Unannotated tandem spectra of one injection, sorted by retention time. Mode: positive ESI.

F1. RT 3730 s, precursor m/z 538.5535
95.0849;0.07
97.1008;0.04
109.1008;0.10
123.1163;0.08
183.1733;0.09
239.2362;0.99
254.2833;0.12
267.2674;1.00
272.2947;0.08
282.2780;0.05
282.3147;0.09
300.3261;0.10
464.5165;0.09
520.5421;0.54

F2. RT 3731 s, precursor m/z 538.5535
123.1292;0.04
167.2130;0.06
239.2036;0.12
254.2682;0.05
267.2497;0.17
282.3017;0.03
300.3062;0.04
485.5032;0.11
492.4617;0.03
503.5056;1.00
504.5196;0.03
505.1354;0.03
520.5797;0.34
521.5211;0.47

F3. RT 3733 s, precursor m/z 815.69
184.0793;1.00
185.0676;0.20
186.0386;0.06
630.6259;0.09
797.7840;0.23

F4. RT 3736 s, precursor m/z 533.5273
95.0850;0.63
97.1006;0.36
109.1007;1.00
111.1164;0.30
113.0593;0.95
123.0800;0.33
123.1165;0.91
127.0748;0.29
137.0957;0.45
137.1322;0.82
151.1477;0.62
155.1064;0.41
165.1632;0.33
533.5236;0.29

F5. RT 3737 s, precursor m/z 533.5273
267.2156;0.19
281.2354;0.20
295.2262;0.19
309.2395;0.18
323.2909;0.21
337.3126;0.21
351.3137;0.22
365.3314;0.24
379.3415;0.17
393.3573;0.21
407.3545;0.20
449.4044;0.16
515.5134;1.00
533.5261;0.24

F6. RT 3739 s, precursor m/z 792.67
184.0731;0.13
185.0766;0.03
252.2684;0.14
264.2679;1.00
265.2712;0.10
282.2786;0.13
614.6219;0.02

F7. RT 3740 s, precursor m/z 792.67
184.0673;0.05
264.2570;0.47
600.6213;0.04
607.5963;0.10
612.6061;1.00
613.2751;0.02
614.6133;0.15
630.6273;0.29

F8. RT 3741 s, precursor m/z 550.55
123.1561;0.05
211.2028;0.09
221.2506;0.03
239.2471;0.30
267.3029;0.09
270.2916;0.02
494.7301;0.10
495.3578;0.24
515.5523;0.04
532.5872;0.20
533.5640;1.00

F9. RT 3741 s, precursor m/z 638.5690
283.2628;0.20
310.3096;1.00
311.3141;0.94
312.2979;0.03
339.2879;0.06
353.3519;0.33
354.3223;0.08
354.3583;0.40
355.3390;0.18
371.3622;0.62
372.3656;0.79
424.4128;0.06
620.6172;0.42
621.6011;0.14

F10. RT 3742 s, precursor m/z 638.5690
283.2908;0.02
311.3251;0.05
339.3080;0.45
353.3801;0.17
354.3981;0.23
371.3514;0.03
372.4012;0.03
603.5801;0.30
620.7084;1.00
621.6321;0.34

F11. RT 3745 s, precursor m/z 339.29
81.1100;0.12
83.1132;0.09
95.1137;0.20
97.1352;0.10
109.1195;0.17
111.1067;0.08
121.1571;0.16
123.0943;0.08
135.1292;0.23
149.1646;0.16
163.2004;0.09
247.2864;0.40
265.2777;1.00
321.2441;0.13

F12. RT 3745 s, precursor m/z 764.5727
184.0717;0.42
185.0867;0.10
255.2532;0.10
256.2860;0.07
294.3178;0.07
465.4202;0.10
467.4214;0.68
491.3787;1.00
493.4703;0.09
575.5723;0.42
579.5897;0.51
729.5910;0.12
746.7734;0.10
747.7737;0.18

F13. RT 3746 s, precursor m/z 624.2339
147.0655;0.13
149.0447;0.34
167.0552;0.04
207.0322;0.22
209.0113;0.04
221.0841;1.00
225.0427;0.53
239.0946;0.30
281.0507;0.31
295.1026;0.37
299.0612;0.19
313.1134;0.03
355.0696;0.08
369.1212;0.12

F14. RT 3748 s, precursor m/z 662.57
269.2114;0.05
287.2252;0.15
341.2915;0.86
341.9473;0.02
361.2816;0.11
627.5807;0.16
644.7565;0.07
645.5942;1.00

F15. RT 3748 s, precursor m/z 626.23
147.0653;0.15
149.0445;0.51
207.0319;0.22
221.0839;1.00
222.0843;0.26
223.0804;0.39
225.0424;0.62
226.0426;0.16
227.0388;0.22
239.0943;0.28
281.0505;0.23
283.0476;0.19
295.1023;0.22
297.1002;0.18

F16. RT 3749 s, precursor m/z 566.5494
300.3676;0.44
310.3720;1.00
328.3675;0.38
439.2623;0.03
440.2664;0.03
509.3269;0.03
510.3497;0.04
548.6597;0.04

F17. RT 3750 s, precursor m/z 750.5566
184.0283;1.00
185.0340;0.22
361.2625;0.12
364.2961;0.28
387.3335;0.19
390.2299;0.61
451.3311;0.15
565.6299;0.07
603.6359;0.13
609.5663;0.14
626.6383;0.13
687.8636;0.08
732.6675;0.31
733.7085;0.10

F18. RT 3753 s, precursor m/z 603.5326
236.2492;0.26
237.2185;0.09
247.2512;0.19
265.2524;0.90
287.2323;0.18
321.2706;0.22
339.2620;0.31
363.2394;0.13
529.5165;0.25
547.5379;0.08
572.6153;0.07
573.5994;0.08
584.6089;0.58
585.5555;1.00

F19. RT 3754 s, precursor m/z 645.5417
119.0851;0.08
133.1008;0.09
171.1164;0.08
175.1478;0.14
185.1320;0.09
189.1635;0.24
203.1790;0.37
245.2260;0.08
259.2416;0.21
269.2257;0.47
287.2363;1.00
341.3043;0.64
361.2725;0.16
645.5359;0.11

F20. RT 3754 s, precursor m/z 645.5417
175.1253;0.02
185.1552;0.02
189.1711;0.06
203.1604;0.12
245.1830;0.03
259.2758;0.06
269.2210;0.25
287.2145;1.00
341.3313;0.77
343.3832;0.03
361.3034;0.24
627.6044;0.80

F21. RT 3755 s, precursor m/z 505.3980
109.0785;0.39
123.1566;0.48
125.0882;0.41
137.0446;0.50
151.1393;0.84
165.1900;0.41
193.2143;0.68
253.2187;0.59
379.4010;0.58
431.6965;0.36
449.3681;0.55
469.5531;0.56
486.4340;1.00
488.5627;0.78

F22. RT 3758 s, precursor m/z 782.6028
294.3469;0.02
364.2847;0.11
390.3757;0.04
391.4457;0.36
392.2923;1.00
393.1472;0.03
419.3772;0.06
420.3650;0.02
641.6396;0.09
764.6542;0.16

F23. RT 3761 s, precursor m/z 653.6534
295.2905;0.04
297.3211;0.05
341.2821;0.09
367.3955;0.04
541.4287;0.05
561.5970;0.06
566.6720;0.07
579.5660;0.06
595.5462;0.08
597.4335;1.00
598.5498;0.06
617.7046;0.05
635.6714;0.80
636.6344;0.21

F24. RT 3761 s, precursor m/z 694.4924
103.0135;0.21
123.1170;0.24
184.0729;0.69
185.0774;0.33
279.9186;0.20
296.3309;0.21
309.2770;0.61
311.2945;0.77
323.3312;0.51
356.3879;1.00
409.2724;0.27
492.2955;0.19
620.6660;0.45
634.6878;0.38

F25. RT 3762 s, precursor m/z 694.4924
309.3541;0.22
311.3825;0.11
323.2973;0.12
538.6274;0.09
620.8403;0.12
631.6949;0.11
634.7980;0.23
636.6477;0.21
639.6128;0.13
641.5983;0.10
659.7341;0.39
675.7924;0.17
676.7078;1.00
677.6279;0.94

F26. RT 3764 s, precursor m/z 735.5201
184.0678;1.00
185.0284;0.11
321.9903;0.46
379.4066;0.59
594.6937;0.02
675.7170;0.03
677.7422;0.03
679.6608;0.02
689.7959;0.02
716.9156;0.10
717.8171;0.18
718.4693;0.45

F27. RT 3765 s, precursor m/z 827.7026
184.0313;1.00
185.0412;0.15
643.6266;0.08
687.6704;0.12
785.6142;0.05
810.7358;0.30

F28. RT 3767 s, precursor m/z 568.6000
268.2875;0.13
282.3255;0.61
283.2945;1.00
284.3155;0.55
300.3428;0.71
301.3248;0.37
302.3105;0.21
310.3301;0.25
311.3385;0.58
312.3250;0.36
329.3717;0.19
330.3315;0.13
550.5983;0.28
551.5675;0.15

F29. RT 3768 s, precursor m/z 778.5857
387.3724;0.35
389.4451;0.14
390.3091;0.41
392.3042;1.00
418.2913;0.21
593.7457;0.25
637.6406;0.37
653.6919;0.15
654.6848;0.45
735.6279;0.24
743.7009;0.48
760.1471;0.16
760.8066;0.48
761.6888;0.22

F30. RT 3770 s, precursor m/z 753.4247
309.3762;0.26
361.3360;0.27
362.4097;0.27
364.3269;0.53
365.3671;0.42
390.2762;0.18
392.3767;0.91
393.4342;0.86
612.7827;0.49
696.6791;0.27
697.6316;0.25
734.8304;0.40
735.6961;1.00
736.5270;0.48

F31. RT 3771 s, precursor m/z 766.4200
116.0703;0.02
124.9988;0.06
158.9023;0.03
184.0727;1.00
186.0753;0.03
208.0140;0.03
264.2684;0.07
294.3142;0.32
295.3176;0.31
296.3221;0.05
340.3198;0.03
485.2701;0.03
502.4863;0.02
656.5831;0.03

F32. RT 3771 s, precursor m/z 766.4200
184.0196;1.00
294.3016;0.60
295.3480;0.39
340.2792;0.21
378.2690;0.20
482.2760;0.24
526.4077;0.25
581.6394;0.30
586.5248;0.28
625.5660;0.62
710.7214;0.25
723.5667;0.47
748.6050;0.94
749.6213;0.43

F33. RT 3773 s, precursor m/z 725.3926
333.3763;0.24
340.0768;0.23
351.3577;1.00
706.7355;0.03
708.3125;0.69

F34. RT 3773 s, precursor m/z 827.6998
184.0485;1.00
185.0450;0.03
686.6813;0.13
809.7619;0.21

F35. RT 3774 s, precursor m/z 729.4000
333.3182;0.05
334.3640;0.18
335.3730;0.30
340.1078;0.04
341.0619;0.05
342.0360;0.19
343.0532;0.17
351.3062;0.37
352.4217;0.46
353.4039;0.81
693.8607;0.07
710.4596;0.15
711.7714;0.54
712.4315;1.00

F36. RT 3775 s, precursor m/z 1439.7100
697.5989;0.21
766.8172;0.24
823.5212;0.27
826.8027;0.52
827.8939;1.00
840.6245;0.25
842.8541;0.18
844.9496;0.29
863.4697;0.24
1265.8419;0.38
1374.3923;0.46
1404.1747;0.40
1421.2750;0.37
1422.1991;0.44

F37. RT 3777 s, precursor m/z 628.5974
262.2727;0.55
264.2821;0.09
280.2929;0.06
366.4008;0.03
598.6210;0.14
610.6066;1.00
611.2955;0.04

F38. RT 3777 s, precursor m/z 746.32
184.0653;0.80
364.2926;0.04
365.3770;0.04
378.4142;0.04
379.4398;0.03
392.2746;0.05
393.3694;0.05
406.4238;0.03
407.3909;0.04
604.9852;0.08
605.6755;1.00
685.8483;0.03
727.7281;0.15
728.7868;0.13

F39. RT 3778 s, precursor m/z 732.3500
184.0728;0.59
732.3526;1.00

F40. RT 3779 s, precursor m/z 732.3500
184.0712;1.00
671.6634;0.03
713.7892;0.08
714.7110;0.10

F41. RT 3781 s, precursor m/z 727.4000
335.4058;0.07
340.0983;0.10
341.1082;0.06
342.0623;0.14
351.3416;0.71
352.3694;0.35
353.3806;0.40
709.1556;0.08
710.4377;1.00

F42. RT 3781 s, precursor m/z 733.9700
184.0729;1.00
185.0761;0.13

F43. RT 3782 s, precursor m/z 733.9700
184.0182;1.00
185.1028;0.03
592.6564;0.06
669.7936;0.02
673.6235;0.03
675.6974;0.03
687.8085;0.02
715.6774;0.13
716.7642;0.03

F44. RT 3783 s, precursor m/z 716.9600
125.1330;0.06
184.0728;1.00
205.0985;0.05
273.8051;0.05
410.2984;0.05
468.8483;0.05
661.4746;0.10
698.6881;0.18

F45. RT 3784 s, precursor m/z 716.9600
184.0079;0.18
575.7361;0.09
609.2999;0.10
628.5306;0.05
656.7760;0.11
657.7382;0.15
658.8488;0.07
659.6608;0.07
660.7023;0.12
661.4980;0.31
680.8372;0.11
681.7076;0.08
698.7217;1.00
699.7162;0.64

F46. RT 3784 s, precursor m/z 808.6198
91.0537;0.16
93.0693;0.28
95.0850;0.41
107.0851;0.23
109.1008;0.24
121.1008;0.28
135.1165;0.18
184.0729;1.00
294.3145;0.37
320.3304;0.23
391.3198;0.62
392.2916;0.20
417.3350;0.74
419.3510;0.17

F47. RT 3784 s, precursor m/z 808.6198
184.1516;0.05
294.3127;0.05
363.3445;0.05
364.2800;0.05
390.3275;0.21
392.3043;1.00
417.4148;0.55
418.3386;0.92
419.3300;0.10
420.3177;0.05
445.4831;0.04
446.3756;0.25
667.6819;0.31
790.6544;0.38

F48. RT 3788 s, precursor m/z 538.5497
123.1164;0.04
239.2365;0.21
267.2674;0.18
272.2932;0.04
282.2803;0.07
282.3147;0.05
298.3102;0.08
300.3241;0.04
310.3100;0.11
366.4085;0.05
422.4689;0.05
464.5184;0.12
510.5490;0.04
520.5428;1.00

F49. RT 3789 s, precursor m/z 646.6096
555.5925;0.06
573.5929;0.06
591.4012;0.07
601.7329;0.03
611.6381;0.05
629.6655;1.00
630.6158;0.06

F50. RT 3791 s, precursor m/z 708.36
184.0726;1.00
185.0767;0.20
231.0750;0.07
319.7554;0.05
339.3243;0.27
426.8080;0.05
465.2155;0.05
480.8172;0.05
495.2695;0.08
551.3275;0.46
607.3895;0.67
660.5107;0.05
663.4498;0.39
691.5627;0.05

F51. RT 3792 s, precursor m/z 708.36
184.1471;0.08
339.3190;0.15
352.3762;0.04
607.4797;0.06
650.7267;0.03
651.6396;0.04
652.6269;0.04
663.4421;1.00
664.4661;0.03
672.8009;0.04
673.7106;0.08
689.7859;0.14
690.7045;0.28
691.6070;0.21

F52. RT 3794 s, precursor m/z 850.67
184.0525;0.91
665.7072;0.03
667.7043;0.02
709.6559;1.00
710.2865;0.03
790.6767;0.05
791.7040;0.24
832.7245;0.05

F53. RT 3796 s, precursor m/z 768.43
184.0263;0.23
377.3546;0.03
378.2889;0.07
391.4489;0.03
392.4121;0.06
627.5689;1.00
670.6636;0.04
709.5894;0.10
711.6924;0.04
712.5014;0.05
725.6708;0.06
749.7883;0.07
750.6915;0.21
751.5182;0.07

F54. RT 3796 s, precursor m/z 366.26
95.0848;1.00
109.0787;0.44
116.1471;0.52
296.2921;0.53
315.2925;0.52
331.3248;0.54
334.3335;0.49

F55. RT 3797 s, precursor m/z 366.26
168.1622;0.10
170.1973;0.08
204.0287;0.09
233.2490;0.08
254.2528;0.12
268.2441;0.10
278.9180;0.08
296.3508;0.13
307.2544;0.13
311.3066;0.09
322.3440;0.20
339.2710;0.07
348.2758;1.00
349.4041;0.56

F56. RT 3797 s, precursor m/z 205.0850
91.0591;0.54
143.8265;0.49
171.1128;0.53
205.0850;1.00

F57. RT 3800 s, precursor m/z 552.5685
268.3050;0.04
283.2790;0.03
296.3173;0.07
297.3047;0.04
339.4175;0.04
353.3037;0.03
367.3473;0.03
452.5169;0.04
494.5013;0.03
496.3166;0.12
506.5309;0.07
517.5595;0.12
534.5720;0.46
535.4962;1.00

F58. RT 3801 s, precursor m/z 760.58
184.0857;1.00
283.3177;0.19
311.3767;0.20
364.3069;0.08
365.3151;0.10
366.3134;0.05
392.3390;0.06
393.3504;0.09
394.3483;0.05
446.3645;0.05
447.4185;0.10
448.3889;0.09
619.7385;0.14
742.8235;0.17

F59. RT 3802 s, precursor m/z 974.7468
297.3646;0.03
309.2387;0.11
603.6783;0.04
614.7135;0.05
632.6086;0.70
650.6219;0.11
794.7604;0.06
800.7935;0.03
812.8212;0.05
872.8338;0.03
914.7425;0.11
929.8917;0.05
956.7689;1.00
957.7640;0.07

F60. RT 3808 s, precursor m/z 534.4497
268.3353;0.05
282.3204;0.05
364.4214;0.07
380.4069;0.05
408.4583;0.09
450.4650;0.04
474.5215;0.06
476.4751;0.11
478.5334;0.08
498.6651;0.08
515.6195;0.06
516.5947;1.00
517.4233;0.23
518.4476;0.05

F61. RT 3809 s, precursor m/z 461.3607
83.0967;0.08
99.1216;0.38
141.1626;0.79
149.0614;0.11
155.1404;0.57
289.0908;1.00
303.1482;0.86
307.1973;0.34
321.1952;0.33
335.2456;0.03
363.3304;0.03
405.3763;0.02
443.4066;0.29
444.2261;0.03

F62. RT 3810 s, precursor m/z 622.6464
300.3200;0.02
577.6925;0.02
586.7001;0.02
604.6816;1.00
605.6537;0.22

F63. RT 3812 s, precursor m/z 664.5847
289.2345;0.06
341.2866;0.22
363.3032;0.18
551.3287;0.03
552.3204;0.10
607.3510;0.12
608.3876;0.86
617.6652;0.02
629.5526;0.41
646.8433;0.16
647.5799;1.00

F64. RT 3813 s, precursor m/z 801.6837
184.0899;1.00
185.0634;0.02
659.8290;0.03
660.7064;0.19
741.7374;0.02
783.1646;0.03
783.8290;0.21

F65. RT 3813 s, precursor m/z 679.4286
184.0730;0.31
214.1344;0.15
262.2521;0.16
266.2467;0.19
280.2620;0.23
281.2651;0.23
352.8092;0.17
497.2691;0.20
511.2417;1.00
605.3929;0.18
619.6425;0.37
622.4011;0.21
623.4126;0.93
646.9222;0.16

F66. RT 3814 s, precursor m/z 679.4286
567.3150;0.25
621.7695;0.03
623.3965;1.00
660.8219;0.03
661.7635;0.13
662.6860;0.05

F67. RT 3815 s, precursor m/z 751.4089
184.0619;0.08
340.1055;0.15
377.4171;0.12
390.3513;0.08
391.3548;0.07
552.2488;0.05
580.1221;0.06
622.2663;0.06
636.2646;0.05
664.2164;0.05
695.6224;0.05
732.7784;0.11
733.7806;0.19
734.4228;1.00

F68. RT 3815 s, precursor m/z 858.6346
91.0537;0.09
93.0694;0.07
95.0850;0.06
105.0694;0.07
107.0851;0.05
117.0695;0.05
119.0851;0.08
131.0853;0.07
133.1008;0.06
145.1008;0.06
184.0729;0.25
376.3928;0.21
385.2728;1.00
474.3693;0.31

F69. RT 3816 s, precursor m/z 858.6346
385.2742;0.18
474.3552;1.00
717.6768;0.02
840.6764;0.13

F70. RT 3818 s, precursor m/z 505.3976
123.1422;0.11
151.1648;0.16
165.2050;0.10
193.2437;0.13
235.2902;0.06
323.3819;0.06
337.3261;0.10
393.4830;0.07
421.5099;0.06
447.4677;0.07
469.5305;0.08
486.5760;0.06
487.5276;1.00
488.5260;0.44

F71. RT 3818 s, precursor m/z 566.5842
267.2675;1.00
280.2990;0.05
284.2940;0.02
294.3148;0.04
295.2996;0.03
296.2941;0.03
298.3096;0.09
300.3254;0.05
312.3252;0.18
548.5751;0.35
566.5854;0.59

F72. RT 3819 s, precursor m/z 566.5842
267.2741;1.00
282.3146;0.04
294.3466;0.04
295.3252;0.05
298.3206;0.19
300.3353;0.16
312.3685;0.21
548.6400;0.61
549.5515;0.10

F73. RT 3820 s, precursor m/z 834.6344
389.3156;0.22
392.2855;0.10
443.3839;0.05
444.3630;0.03
446.3549;1.00
447.0382;0.03
449.4050;0.03
472.3973;0.06
474.3951;0.04
693.6910;0.05
816.7267;0.18

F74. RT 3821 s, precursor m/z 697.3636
305.3311;0.06
309.2504;0.94
310.2814;0.72
311.2740;0.25
312.3817;0.06
323.3401;0.36
340.0387;0.11
566.7048;0.08
640.5907;0.02
641.5141;0.16
661.3809;0.03
678.8045;0.22
679.8071;0.50
680.5354;1.00

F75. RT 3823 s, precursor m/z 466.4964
155.1532;0.18
298.3436;1.00
448.4677;0.71

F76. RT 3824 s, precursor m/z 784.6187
95.0849;0.07
97.1006;0.05
109.1008;0.05
184.0728;0.17
292.2990;0.07
311.2574;0.08
313.2729;0.11
339.2881;0.53
367.3197;0.15
390.2756;0.17
393.3350;0.12
395.3505;1.00
421.3665;0.12
446.3380;0.10

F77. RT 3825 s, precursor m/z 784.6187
339.3579;0.09
364.2773;0.10
390.3134;1.00
390.9892;0.04
392.3209;0.14
393.3751;0.06
395.3856;0.29
418.3544;0.17
421.4095;0.06
446.3576;0.63
472.4070;0.14
474.4022;0.11
643.6644;0.28
766.6819;0.30

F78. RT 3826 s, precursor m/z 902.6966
184.0250;1.00
592.4934;0.08
717.8414;0.05
719.7734;0.04
761.8303;0.03
802.2495;0.02
842.2740;0.04
842.9119;0.12
843.8060;0.07
867.8151;0.02
884.1186;0.04
884.9213;0.09
885.9834;0.05

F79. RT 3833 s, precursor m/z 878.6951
184.0349;1.00
185.0781;0.05
311.2877;0.04
312.3214;0.04
527.4479;0.02
564.5665;0.03
695.6700;0.03
737.6790;0.11
819.6573;0.05
860.8654;0.04

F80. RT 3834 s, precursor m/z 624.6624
296.3306;0.04
297.3339;0.01
312.3253;0.01
352.3927;0.01
368.3880;0.04
369.3912;0.01
588.6436;0.01
606.6543;0.07
607.6570;0.03
624.6631;1.00

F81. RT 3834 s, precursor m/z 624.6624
368.3727;0.09
588.6717;0.09
605.6028;0.05
606.6954;1.00
607.6963;0.44

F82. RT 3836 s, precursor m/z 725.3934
333.4138;0.23
340.0468;0.21
351.3893;1.00
364.3096;0.03
669.5760;0.06
706.2087;0.03
706.8898;0.08
707.8362;0.26
708.4727;0.44

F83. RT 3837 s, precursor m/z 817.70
184.0288;1.00
185.0223;0.26
186.0448;0.10
632.6040;0.02
799.7123;0.29

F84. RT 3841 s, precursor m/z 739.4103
337.3689;0.03
340.0042;0.20
347.3854;0.34
365.3526;1.00
366.0888;0.03
370.3805;0.05
606.6978;0.02
614.6849;0.05
615.7649;0.04
619.7791;0.03
720.1899;0.02
720.8162;0.03
721.8203;0.24
722.5673;0.35

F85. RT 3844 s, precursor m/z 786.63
184.0683;0.20
390.3578;0.06
391.2939;0.08
392.3149;0.14
393.3581;0.17
394.3577;0.12
395.3641;0.05
447.3812;0.05
448.3750;0.03
474.4017;0.04
475.4401;0.03
476.4368;0.03
645.6918;1.00
768.7452;0.12

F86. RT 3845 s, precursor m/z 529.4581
135.0802;0.03
147.0437;0.47
165.0541;1.00
175.1111;0.07
176.1066;0.02
203.1062;0.30
204.1377;0.16
205.1413;0.06
221.1167;0.30
259.1684;0.33
485.4529;0.08

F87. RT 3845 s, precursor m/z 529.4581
165.0498;0.03
175.1212;0.02
203.0928;0.04
221.1082;0.11
259.2027;1.00
277.1635;0.08
473.3657;0.52
484.4882;0.04
485.4917;0.09

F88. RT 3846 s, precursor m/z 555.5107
145.0698;0.01
173.0658;0.05
201.1066;0.18
202.0768;0.02
203.0897;0.01
217.0420;0.01
219.0678;0.01
243.1274;0.01
499.3994;0.01
520.5189;0.01
536.6161;0.01
537.5488;0.02
538.5084;0.03
555.5127;1.00

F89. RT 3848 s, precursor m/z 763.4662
184.0548;0.19
185.1285;0.02
321.9878;0.22
389.4271;0.40
407.4177;1.00
578.5587;0.04
621.7155;0.05
622.7114;0.04
744.5046;0.04
745.8256;0.12
746.5192;0.23

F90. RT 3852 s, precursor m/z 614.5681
204.1015;0.39
264.2677;1.00
297.3372;0.18
370.3599;0.19
371.3693;0.32
384.3867;0.24
385.3856;0.24
392.3865;0.32
399.4020;0.33
427.4365;0.20
483.5324;0.42
551.5950;0.77
558.4098;0.35
605.6885;0.12

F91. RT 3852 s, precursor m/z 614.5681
313.2757;0.55
341.2968;0.58
368.4394;0.03
385.4725;0.03
392.4732;0.03
399.4687;0.04
483.5618;0.04
550.9919;0.03
551.7467;0.19
558.5193;0.05
579.6118;1.00
595.9266;0.09
596.7886;0.15
597.5216;0.42

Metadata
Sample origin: Homo sapiens
Mass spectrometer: LTQ Orbitrap Velos
Study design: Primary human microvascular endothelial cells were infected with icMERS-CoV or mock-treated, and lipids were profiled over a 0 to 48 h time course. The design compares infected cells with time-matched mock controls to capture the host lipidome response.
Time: 24 h
Extract: MPLEx chloroform phase (lipids)
Method: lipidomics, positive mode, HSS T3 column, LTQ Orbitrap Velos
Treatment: icMERS-CoV infection
Material: primary human microvascular endothelial cells
Data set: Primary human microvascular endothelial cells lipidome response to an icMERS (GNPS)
